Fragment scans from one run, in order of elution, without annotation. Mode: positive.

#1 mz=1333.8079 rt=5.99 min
1197.3672 , 206
1160.3463 , 115
1144.4669 , 116
1133.7722 , 127
1113.6244 , 194
1103.6217 , 145
1099.6371 , 126
1077.7089 , 126
1010.6566 , 194
1010.5887 , 462
1004.6008 , 108
967.7429 , 139
961.9117 , 114
936.7134 , 110
874.4246 , 116
808.0865 , 119
748.0355 , 109
746.4979 , 116
726.2966 , 108
671.0999 , 117
669.2411 , 117
628.2939 , 148
603.1726 , 1000
601.6154 , 136
563.7575 , 111
541.9012 , 129
481.1646 , 110
473.9351 , 117
407.9302 , 110
387.1104 , 108
386.2070 , 116
348.2213 , 155
317.3093 , 112
273.2550 , 116
265.0078 , 111
112.9459 , 111

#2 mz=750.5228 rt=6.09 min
750.5261 , 51
663.4535 , 508
608.9081 , 42
607.3906 , 315
551.3088 , 69
495.2940 , 37
495.2551 , 40
88.0754 , 1000
87.0908 , 33

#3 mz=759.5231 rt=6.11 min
756.8293 , 35
696.5602 , 38
656.4497 , 40
642.3381 , 38
601.6013 , 63
596.0776 , 35
579.1043 , 36
539.3508 , 38
528.7719 , 36
501.2679 , 36
449.7258 , 35
411.7333 , 38
392.8056 , 35
376.3230 , 46
364.6509 , 35
344.3418 , 43
329.2364 , 38
293.7570 , 35
287.2072 , 36
271.8900 , 35
265.3095 , 35
259.2631 , 100
244.8279 , 40
236.0370 , 35
184.0713 , 315
152.1547 , 38
148.1147 , 35
101.9286 , 49
97.0757 , 1000

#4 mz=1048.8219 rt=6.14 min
1048.8241 , 1000
1029.4786 , 21
1009.1591 , 22
963.4853 , 24
948.1131 , 25
916.4254 , 23
870.3201 , 21
833.5376 , 20
795.3904 , 20
729.0250 , 29
706.6634 , 22
703.6127 , 22
646.3195 , 20
598.0985 , 20
589.7278 , 20
578.0946 , 21
552.7872 , 55
540.2198 , 23
496.5076 , 29
485.9534 , 22
428.3913 , 23
416.3735 , 21
394.1014 , 19
344.3735 , 21
319.3369 , 21
309.2726 , 167
285.9734 , 27
251.2598 , 21
208.1600 , 20
183.9679 , 25
180.1089 , 21
180.0671 , 85
171.1653 , 20
159.9393 , 31
118.0382 , 20
87.9237 , 21

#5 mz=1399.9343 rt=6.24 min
1161.6604 , 217
1158.6873 , 1000
1157.7074 , 344
1157.6198 , 360
1118.3035 , 193
1101.5822 , 636
1053.7057 , 247
1050.8185 , 331
1048.7148 , 218
1048.6396 , 276
1047.6718 , 880
1045.4807 , 289
1043.4766 , 196
992.6506 , 279
935.5723 , 348
897.4565 , 280
879.5072 , 324
877.3663 , 375
823.4053 , 211
787.4920 , 413
762.2744 , 203
737.6108 , 246
732.6116 , 271
675.3223 , 293
554.1649 , 205
535.1694 , 232
482.5775 , 206
465.3046 , 282
304.8769 , 224
304.6960 , 289
219.1709 , 481
216.9695 , 216
205.1127 , 247
157.1559 , 218
157.0977 , 880
47.9510 , 203

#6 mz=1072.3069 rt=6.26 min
1072.3032 , 48
1037.2662 , 86
577.1151 , 46
519.1309 , 36
503.1089 , 237
445.1182 , 507
429.0908 , 421
372.1020 , 56
371.0995 , 1000
356.0722 , 45
355.0712 , 648
341.0150 , 88
297.0792 , 51
295.1049 , 50
281.0500 , 173
221.0814 , 97

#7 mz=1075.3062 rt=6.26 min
1075.3097 , 130
519.1281 , 135
506.1060 , 72
505.1057 , 174
504.1108 , 219
503.1128 , 141
448.1175 , 129
447.1141 , 438
446.1818 , 93
446.1183 , 521
445.1208 , 577
432.0833 , 171
431.0845 , 371
430.0887 , 392
429.0881 , 632
416.0370 , 77
374.0988 , 247
373.1795 , 57
373.0953 , 596
372.1033 , 789
371.0969 , 784
358.0670 , 238
357.0688 , 564
356.0688 , 659
355.0667 , 1000
343.0155 , 119
342.0111 , 72
341.0236 , 100
297.0790 , 151
283.0488 , 183
282.0492 , 126
281.0490 , 504
223.0725 , 140
221.0834 , 266
207.0369 , 56
73.0526 , 79

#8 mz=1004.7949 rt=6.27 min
1004.7924 , 1000
981.1448 , 23
872.7571 , 25
869.1508 , 22
785.9338 , 27
760.3101 , 29
739.9097 , 26
733.1928 , 29
732.7938 , 27
723.5163 , 31
709.2614 , 28
648.2410 , 28
561.7230 , 23
540.2448 , 23
536.7592 , 23
526.0007 , 31
504.4491 , 23
481.7079 , 31
441.3681 , 39
433.0209 , 23
384.2682 , 26
373.9865 , 29
316.1322 , 26
311.1638 , 26
309.8017 , 28
309.3671 , 30
309.2787 , 639
258.7170 , 26
236.2221 , 26
219.1667 , 23
219.0727 , 28
211.1649 , 32
51.0657 , 22

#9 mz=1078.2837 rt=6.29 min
1043.2703 , 372
581.1111 , 436
524.1539 , 179
505.0985 , 217
504.1050 , 199
503.1013 , 163
448.1162 , 605
447.1237 , 228
446.1295 , 221
445.1198 , 187
434.0843 , 182
432.0781 , 360
431.0780 , 261
430.0858 , 463
429.0860 , 246
417.0323 , 217
416.3851 , 155
376.0951 , 219
375.0927 , 357
374.1042 , 420
373.0952 , 1000
372.0983 , 519
371.1010 , 532
359.0626 , 469
357.0615 , 523
356.0741 , 657
355.0712 , 533
285.0497 , 150
284.0569 , 241
283.0392 , 206
281.0464 , 344
268.9881 , 347
225.0693 , 204
223.0728 , 260
222.0808 , 240
221.0859 , 250

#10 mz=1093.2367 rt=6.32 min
1093.2328 , 1000
1051.5260 , 19
985.3057 , 12
962.9497 , 13
954.5547 , 15
850.4049 , 12
821.5408 , 12
789.1393 , 13
757.2881 , 12
731.1210 , 19
722.9266 , 13
713.9044 , 13
579.4635 , 21
571.8291 , 12
515.5795 , 15
458.0397 , 13
439.1826 , 14
424.7373 , 14
408.9987 , 13
381.8748 , 29
380.7415 , 19
367.2222 , 12
355.8200 , 14
323.0742 , 12
312.3748 , 15
283.7714 , 14
262.8171 , 32
207.9193 , 12
192.1912 , 13
179.9705 , 13
148.9406 , 14
145.8427 , 13
135.9520 , 12
115.9260 , 17
86.9678 , 13
40.9057 , 12

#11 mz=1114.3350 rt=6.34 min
1023.3754 , 72
1018.0459 , 43
925.6707 , 63
896.3537 , 43
827.9079 , 53
769.2691 , 46
764.8940 , 49
742.1572 , 50
703.4750 , 39
646.4037 , 41
633.5463 , 42
597.3819 , 43
504.3841 , 39
438.0393 , 39
385.2482 , 39
384.1904 , 48
376.4529 , 68
361.8040 , 46
327.3625 , 46
309.2687 , 60
244.1984 , 40
198.7944 , 42
180.7959 , 49
168.7921 , 45
137.1574 , 55
134.8354 , 39
132.9947 , 51
127.9877 , 40
114.9814 , 42
106.0402 , 40
96.0030 , 46
87.9938 , 49
60.0806 , 356
60.0602 , 227
59.0626 , 1000
50.9745 , 39

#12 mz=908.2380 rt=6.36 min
858.7175 , 61
855.6899 , 49
794.1951 , 52
734.4522 , 52
727.8097 , 48
647.7120 , 56
605.5962 , 50
519.1429 , 71
518.8848 , 79
503.1066 , 113
446.9086 , 46
445.3199 , 53
445.1184 , 750
429.2515 , 52
429.0891 , 399
415.0269 , 52
396.1026 , 101
371.2406 , 66
371.1015 , 1000
357.1133 , 49
355.8077 , 69
355.3309 , 70
355.1270 , 73
355.0695 , 458
341.0393 , 171
297.7985 , 65
297.0742 , 70
282.2478 , 102
281.0522 , 386
266.9961 , 118
223.0549 , 94
149.8250 , 49
73.0475 , 120
65.0571 , 66
62.9041 , 52
54.8941 , 47

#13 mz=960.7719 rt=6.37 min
960.7626 , 1000
952.3916 , 24
948.7255 , 18
825.4645 , 27
715.6248 , 18
707.9465 , 18
699.9457 , 21
698.5027 , 21
673.7227 , 19
580.5165 , 20
557.7279 , 39
550.7365 , 18
491.0831 , 21
489.0991 , 21
488.9847 , 19
483.5386 , 18
480.0833 , 21
475.3708 , 18
475.0226 , 21
430.1321 , 24
358.7838 , 23
326.7395 , 21
322.7438 , 24
315.1117 , 39
309.2778 , 445
296.9157 , 19
259.2800 , 18
250.0410 , 19
241.8979 , 21
241.1028 , 18
233.2918 , 36
202.8156 , 21
125.0991 , 25

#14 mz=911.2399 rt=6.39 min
806.4481 , 238
762.0218 , 154
672.1428 , 154
631.0190 , 156
602.3226 , 270
565.1957 , 296
505.1040 , 148
449.0667 , 170
447.1728 , 176
447.1278 , 329
447.0911 , 298
445.1263 , 646
432.0897 , 432
431.0863 , 1000
430.1035 , 229
429.0817 , 300
426.3692 , 162
387.4276 , 154
375.0773 , 577
374.1340 , 174
373.1054 , 261
372.0924 , 256
371.1072 , 421
370.1706 , 233
357.0691 , 330
356.0713 , 354
355.0695 , 697
342.0133 , 477
299.7632 , 154
298.0917 , 425
297.0839 , 154
281.0382 , 175
224.0690 , 188
181.0247 , 155
147.0636 , 287
73.0513 , 154

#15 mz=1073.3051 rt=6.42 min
1000.9060 , 141
812.1991 , 95
805.7457 , 102
606.5252 , 124
602.9977 , 95
518.3759 , 153
506.9553 , 160
504.1075 , 149
472.9232 , 127
468.9470 , 95
447.1301 , 113
446.1147 , 615
445.1178 , 638
431.0956 , 162
430.2722 , 95
430.1649 , 430
430.0993 , 141
429.1468 , 137
429.0831 , 644
416.3737 , 95
372.0988 , 628
371.1049 , 690
355.1205 , 112
355.0656 , 887
341.0104 , 128
329.2365 , 124
315.1528 , 96
283.6937 , 128
281.1135 , 191
281.0462 , 1000
264.7484 , 95
207.0278 , 130
191.8109 , 133
171.9405 , 98
135.1230 , 102
95.0819 , 96

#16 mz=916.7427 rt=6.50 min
916.7390 , 821
906.2864 , 36
900.0367 , 37
869.5798 , 127
839.5852 , 34
822.9730 , 36
799.4001 , 60
769.0936 , 42
757.9118 , 54
726.4648 , 45
687.9904 , 36
628.0639 , 39
610.8227 , 39
594.8207 , 40
583.0287 , 58
544.9277 , 36
543.1190 , 39
498.5060 , 36
497.5704 , 34
469.9950 , 65
466.1643 , 37
451.4977 , 66
435.9736 , 38
427.5122 , 41
411.1384 , 37
385.2173 , 85
384.9666 , 37
373.3749 , 40
358.9583 , 43
341.7144 , 35
313.9022 , 72
309.2784 , 1000
240.1760 , 40
237.7475 , 75
166.1667 , 42
91.1289 , 85

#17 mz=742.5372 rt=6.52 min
742.5399 , 1000
734.9210 , 132
699.4902 , 195
580.8464 , 156
579.5425 , 871
542.0894 , 119
536.3155 , 122
518.8198 , 126
499.4180 , 127
457.5117 , 137
449.3989 , 145
442.5116 , 166
438.1605 , 136
416.0695 , 128
404.7791 , 123
400.8618 , 119
359.0123 , 148
349.1474 , 134
320.1696 , 136
302.9545 , 120
253.2634 , 560
251.0932 , 125
185.8685 , 144
174.8752 , 137
170.2047 , 126
166.8713 , 156
164.0493 , 146
164.0047 , 767
147.9053 , 188

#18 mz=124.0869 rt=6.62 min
124.0831 , 1000
87.0056 , 104
42.0346 , 385
41.9337 , 96

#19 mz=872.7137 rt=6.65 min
872.7105 , 711
796.6411 , 39
793.0783 , 43
791.3483 , 46
721.9233 , 39
693.8649 , 39
683.0734 , 39
642.3683 , 43
597.7492 , 41
548.2187 , 43
533.8027 , 46
520.4825 , 43
441.3719 , 52
398.4156 , 46
372.3154 , 41
371.3591 , 51
346.1174 , 43
343.1879 , 49
343.0627 , 80
309.8927 , 39
309.2772 , 1000
267.7105 , 40
261.8932 , 40
260.0079 , 45
244.2691 , 45
244.0972 , 54
233.9267 , 54
203.0043 , 39
196.0414 , 44
194.8863 , 39
192.1454 , 57
175.1254 , 39
165.9645 , 46
130.9294 , 43
90.9777 , 143
70.0843 , 43

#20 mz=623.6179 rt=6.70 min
603.8019 , 65
577.5588 , 89
565.6537 , 66
561.1516 , 82
554.3821 , 77
519.2512 , 70
483.9803 , 64
467.5685 , 72
360.7128 , 133
327.3630 , 174
327.3310 , 290
300.7290 , 64
290.3017 , 65
282.2636 , 81
272.2663 , 96
226.2475 , 104
183.1511 , 72
144.8957 , 65
106.0198 , 64
59.0595 , 1000
45.0476 , 405
42.0348 , 75

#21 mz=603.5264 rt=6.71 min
603.5253 , 1000
596.3875 , 115
524.5791 , 101
516.6910 , 106
480.1461 , 102
473.1959 , 112
468.5491 , 111
468.3315 , 112
465.9390 , 128
448.0753 , 102
438.9781 , 162
404.2151 , 111
373.0572 , 114
362.9856 , 154
361.6626 , 111
355.3145 , 110
321.8349 , 156
316.7558 , 121
243.1141 , 122
206.0201 , 147
154.0596 , 103
148.9618 , 112
138.9749 , 116
136.8176 , 121
99.0400 , 220
92.0323 , 122
62.0441 , 129
54.0464 , 103

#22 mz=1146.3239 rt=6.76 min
1146.3219 , 126
1111.2913 , 75
651.1479 , 65
519.1350 , 73
503.1102 , 141
446.1912 , 43
446.1203 , 42
445.1146 , 667
430.0958 , 33
429.0854 , 748
372.1042 , 99
371.2280 , 35
371.1020 , 1000
356.0752 , 39
355.9166 , 47
355.0686 , 802
341.0180 , 121
315.1409 , 34
295.0995 , 51
282.0480 , 66
281.0474 , 149
223.0646 , 114
221.0808 , 103
205.0181 , 33

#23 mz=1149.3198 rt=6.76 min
1149.3159 , 219
1048.2548 , 59
876.1930 , 61
651.1368 , 62
521.1360 , 119
520.1403 , 72
519.1251 , 120
506.1144 , 66
505.1091 , 233
504.1034 , 225
503.1012 , 209
448.1176 , 180
447.1251 , 441
446.1160 , 356
445.1245 , 341
432.0888 , 97
431.0838 , 699
430.0899 , 355
429.0892 , 468
374.0937 , 86
373.1761 , 96
373.0996 , 722
372.1033 , 438
371.0995 , 1000
358.0612 , 181
357.0645 , 378
356.0699 , 613
355.0705 , 806
343.0050 , 164
341.0150 , 244
283.0467 , 106
282.0586 , 228
281.0516 , 489
223.0697 , 171
221.0840 , 211
73.0459 , 79

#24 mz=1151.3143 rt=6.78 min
1116.2821 , 272
892.1998 , 101
655.1175 , 88
506.0946 , 173
505.1053 , 168
504.1135 , 150
449.1483 , 120
449.1147 , 132
448.1148 , 221
447.1180 , 373
446.1208 , 138
445.1178 , 448
433.0915 , 262
432.0858 , 229
431.0838 , 486
430.0869 , 353
429.0943 , 299
388.2586 , 112
375.0936 , 163
374.1016 , 567
373.0978 , 541
372.1571 , 208
372.1018 , 817
371.0980 , 563
369.1134 , 113
367.9495 , 113
358.0674 , 398
357.0729 , 534
356.0658 , 445
355.0676 , 1000
345.0060 , 92
343.0135 , 373
283.0486 , 131
282.0464 , 98
281.0491 , 348
221.0788 , 100

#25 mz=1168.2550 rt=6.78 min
1168.2540 , 1000
1160.6448 , 14
1068.1787 , 25
1019.4595 , 16
980.3358 , 15
971.0945 , 15
933.3596 , 16
848.1621 , 14
804.8335 , 15
674.3315 , 18
631.2070 , 14
596.8921 , 24
593.3745 , 25
590.8585 , 14
559.8055 , 14
528.2794 , 18
504.7205 , 16
494.0062 , 32
341.0072 , 21
328.8322 , 21
258.1446 , 18
190.9844 , 15
152.1049 , 17
129.1147 , 18

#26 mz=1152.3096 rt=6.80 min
820.1589 , 186
596.1499 , 356
521.1531 , 339
507.0879 , 259
506.0787 , 218
505.1151 , 297
504.1268 , 190
448.1180 , 362
447.1188 , 369
446.1207 , 316
445.1188 , 355
433.0831 , 487
432.0857 , 1000
431.0861 , 641
430.0887 , 439
429.0930 , 312
393.1117 , 162
377.1078 , 165
375.0905 , 178
374.1029 , 514
373.1006 , 580
372.1082 , 616
371.1009 , 997
370.1232 , 277
359.0670 , 489
358.0585 , 447
357.0656 , 886
356.0721 , 551
355.0704 , 665
343.0036 , 227
297.0994 , 220
285.0322 , 246
283.0437 , 264
281.0519 , 514
266.9952 , 333
222.0800 , 287

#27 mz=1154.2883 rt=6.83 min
1154.2864 , 1000
1142.3848 , 29
1142.2689 , 51
1119.2671 , 29
1017.6981 , 27
790.7173 , 29
741.1873 , 32
728.7142 , 37
641.9891 , 29
509.1064 , 61
490.0693 , 44
485.4597 , 30
463.2157 , 83
449.1024 , 85
448.1108 , 42
447.1262 , 45
434.0804 , 43
432.0981 , 86
411.9771 , 27
375.0805 , 50
373.1013 , 138
372.0935 , 70
371.1169 , 59
363.9821 , 34
361.0631 , 37
359.0531 , 48
358.0709 , 29
357.0683 , 77
356.0954 , 34
356.0587 , 74
344.0002 , 31
224.0540 , 46
221.0990 , 33
190.7783 , 29
120.0191 , 29
73.0494 , 66

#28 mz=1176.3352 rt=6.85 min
1176.3422 , 170
1163.6886 , 48
1162.8462 , 52
1133.5721 , 46
1113.3087 , 108
1099.8630 , 99
1087.5375 , 49
1030.7111 , 135
1004.8928 , 48
963.8594 , 52
950.3706 , 82
904.2045 , 139
886.4755 , 51
834.0028 , 50
781.4736 , 81
673.2000 , 49
662.7100 , 152
576.9227 , 48
535.3696 , 45
518.2586 , 145
494.8326 , 72
436.4670 , 47
414.8162 , 48
396.6974 , 45
395.9541 , 45
389.4196 , 46
316.1018 , 45
314.1135 , 55
285.1867 , 47
284.0919 , 49
150.8679 , 45
103.0583 , 48
93.9545 , 45
82.9876 , 47
53.0838 , 45
45.0453 , 1000

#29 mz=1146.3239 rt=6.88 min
1112.2466 , 43
1111.3167 , 106
769.9518 , 49
577.2119 , 75
577.1221 , 204
544.9415 , 48
520.1382 , 120
519.1464 , 149
504.0872 , 68
503.1932 , 60
503.1018 , 477
489.0302 , 43
446.1188 , 57
445.2780 , 44
445.1180 , 597
429.1899 , 64
429.0898 , 617
415.0493 , 118
372.0937 , 62
371.2767 , 44
371.1042 , 985
369.1089 , 144
358.7715 , 47
356.0836 , 91
355.0705 , 1000
341.0250 , 107
324.9748 , 73
299.9020 , 46
297.0848 , 86
281.1453 , 43
281.0517 , 421
261.0514 , 42
223.0689 , 78
221.0856 , 262
167.0516 , 79
115.9199 , 46

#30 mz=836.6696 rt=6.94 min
836.6719 , 1000
797.5177 , 43
777.7408 , 135
777.5927 , 254
776.5850 , 205
752.8379 , 38
743.1593 , 39
728.2812 , 49
724.0875 , 40
722.4043 , 48
717.3455 , 61
670.5361 , 38
653.5901 , 123
652.5859 , 139
650.3954 , 52
600.5465 , 49
578.3418 , 51
539.5382 , 38
517.2132 , 48
489.7475 , 52
468.2995 , 43
456.8823 , 48
407.3395 , 42
384.9558 , 39
378.4130 , 39
362.8872 , 39
261.3293 , 38
238.9581 , 45
207.1160 , 388
197.9375 , 59
156.1372 , 129
147.0198 , 46
146.9782 , 55
126.9961 , 44
48.0440 , 43

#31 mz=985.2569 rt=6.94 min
985.2563 , 302
809.7292 , 122
775.4006 , 266
688.7756 , 121
481.1162 , 155
455.3882 , 121
448.8160 , 147
447.1136 , 449
446.1194 , 362
445.1168 , 434
433.0769 , 223
432.0853 , 163
430.0829 , 209
429.0810 , 723
374.1170 , 130
373.3425 , 166
373.1083 , 996
372.7643 , 227
372.1479 , 165
372.0972 , 745
371.1005 , 1000
360.6910 , 232
358.0628 , 149
357.1048 , 163
357.0678 , 283
356.0710 , 861
355.8535 , 251
355.0710 , 266
345.0138 , 129
341.0175 , 139
326.9630 , 149
298.2693 , 185
298.0751 , 129
281.0417 , 426
265.0174 , 209
50.0645 , 117

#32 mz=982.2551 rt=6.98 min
982.2603 , 74
969.1615 , 38
637.2676 , 42
633.1126 , 35
608.6899 , 36
555.9601 , 36
555.9112 , 37
555.8455 , 72
519.1161 , 67
510.3283 , 35
503.1064 , 64
447.4037 , 57
446.1725 , 53
446.1108 , 90
445.1212 , 427
430.1509 , 47
430.0976 , 69
429.0844 , 317
372.1030 , 64
371.2621 , 37
371.1957 , 67
371.0984 , 1000
369.9356 , 41
356.0799 , 92
355.2419 , 39
355.1592 , 52
355.0700 , 699
343.9261 , 35
341.0150 , 365
297.0928 , 101
287.8821 , 40
284.1676 , 37
281.0539 , 296
113.9014 , 36
80.9478 , 37
73.0470 , 57

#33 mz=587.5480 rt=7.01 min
587.5422 , 1000
552.4870 , 101
515.9829 , 30
495.8463 , 58
481.8688 , 31
452.4259 , 32
400.1023 , 40
319.2753 , 29
299.0176 , 30
226.9534 , 75
223.1731 , 30
213.9762 , 34
211.1797 , 31
207.1691 , 29
191.0795 , 30
190.1513 , 30
150.0924 , 34
106.9056 , 44
46.0686 , 33
45.0360 , 101

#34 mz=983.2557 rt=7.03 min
914.3451 , 97
864.8524 , 104
823.5991 , 91
611.0642 , 110
582.1774 , 146
580.1131 , 177
579.0467 , 115
535.3958 , 97
519.1723 , 103
503.1219 , 285
446.1339 , 437
445.1172 , 123
430.0786 , 317
429.1176 , 172
429.0711 , 345
419.0381 , 165
402.1849 , 114
372.1126 , 167
371.0994 , 1000
356.0583 , 148
355.0768 , 506
342.0229 , 183
341.0890 , 115
341.0050 , 330
303.6868 , 100
297.0674 , 418
283.0464 , 93
281.0957 , 91
281.0384 , 395
276.0355 , 91
235.8165 , 91
223.0639 , 230
212.0369 , 184
167.2128 , 109
159.1072 , 116
85.1140 , 87

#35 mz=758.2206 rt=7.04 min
732.5912 , 141
692.9110 , 106
652.5989 , 170
583.0784 , 132
503.1145 , 404
429.0837 , 604
422.3152 , 121
418.8794 , 127
415.0352 , 484
384.1914 , 140
355.0731 , 361
342.0842 , 106
342.0204 , 440
341.0134 , 325
317.9428 , 255
299.2455 , 108
295.1340 , 152
283.3279 , 118
281.1007 , 321
281.0610 , 1000
273.2842 , 123
260.1051 , 106
260.0681 , 114
257.0845 , 106
250.9755 , 180
221.0842 , 828
198.7626 , 106
189.8750 , 107
165.1320 , 124
147.0687 , 194
50.9463 , 176
40.9722 , 141

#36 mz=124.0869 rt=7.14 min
83.0633 , 344
79.0106 , 123
42.0337 , 1000

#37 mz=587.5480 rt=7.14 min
587.5415 , 1000
552.5635 , 28
552.4488 , 47
527.1937 , 55
515.5807 , 25
447.1750 , 24
421.4972 , 24
414.3906 , 25
401.2390 , 29
360.7884 , 33
351.9185 , 31
343.4029 , 26
335.9630 , 37
297.9736 , 72
289.9586 , 37
279.9904 , 26
278.7614 , 73
258.0611 , 26
230.1170 , 26
193.9485 , 24
178.1000 , 25
174.2065 , 29
167.0191 , 47
49.0129 , 35
40.0650 , 26

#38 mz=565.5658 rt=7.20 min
557.8833 , 132
554.6580 , 114
541.8104 , 103
531.8822 , 106
530.8928 , 129
505.1587 , 96
470.8543 , 114
454.3709 , 97
437.4155 , 135
405.1970 , 105
368.8853 , 150
365.3530 , 97
349.8100 , 96
327.3311 , 298
310.3051 , 838
303.1442 , 115
300.9296 , 91
299.2965 , 368
282.3250 , 250
282.2842 , 1000
274.9006 , 105
223.0045 , 92
176.1457 , 114
133.0827 , 254
78.8988 , 92
76.0365 , 176
63.0503 , 141
55.0447 , 93

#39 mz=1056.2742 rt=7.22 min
1025.0785 , 132
992.4529 , 130
989.4213 , 121
899.9527 , 126
831.4494 , 122
790.1453 , 138
772.7230 , 134
736.9251 , 113
734.5267 , 329
694.9547 , 243
680.1760 , 124
615.7455 , 111
608.5117 , 133
592.8989 , 135
530.5295 , 254
520.1489 , 438
517.9825 , 112
454.2859 , 126
445.1107 , 656
429.0865 , 474
371.1006 , 1000
355.0712 , 855
348.3931 , 114
340.9941 , 269
281.9456 , 122
274.3392 , 122
257.8859 , 112
221.1170 , 123
221.0761 , 157
208.9826 , 115
189.9297 , 112
153.8051 , 304
127.1273 , 120
120.0000 , 123
77.9777 , 121
60.0580 , 111

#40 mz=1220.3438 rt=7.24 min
1186.3097 , 46
1185.2805 , 76
963.2763 , 37
651.1420 , 31
577.1217 , 68
519.1398 , 141
503.1078 , 285
446.1619 , 36
446.1161 , 86
445.1218 , 577
430.0901 , 51
429.2049 , 54
429.0895 , 635
372.0815 , 51
371.0985 , 1000
369.1148 , 93
356.0667 , 56
355.1702 , 55
355.0672 , 592
341.0104 , 33
297.0757 , 53
295.1019 , 65
281.0523 , 165
266.9980 , 33
221.0816 , 90

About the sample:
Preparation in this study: Urine frozen at -80 C; analysed by Q-TOF LC-MS/MS in positive mode; pooled group samples injected at two volumes.
This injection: run type: pooled QC; method: Q-TOF LC-MS/MS positive mode
Dataset: Metabolomics Workbench ST000329 - GNPS - Minimal change disease and focal segmental sclerosis in urine
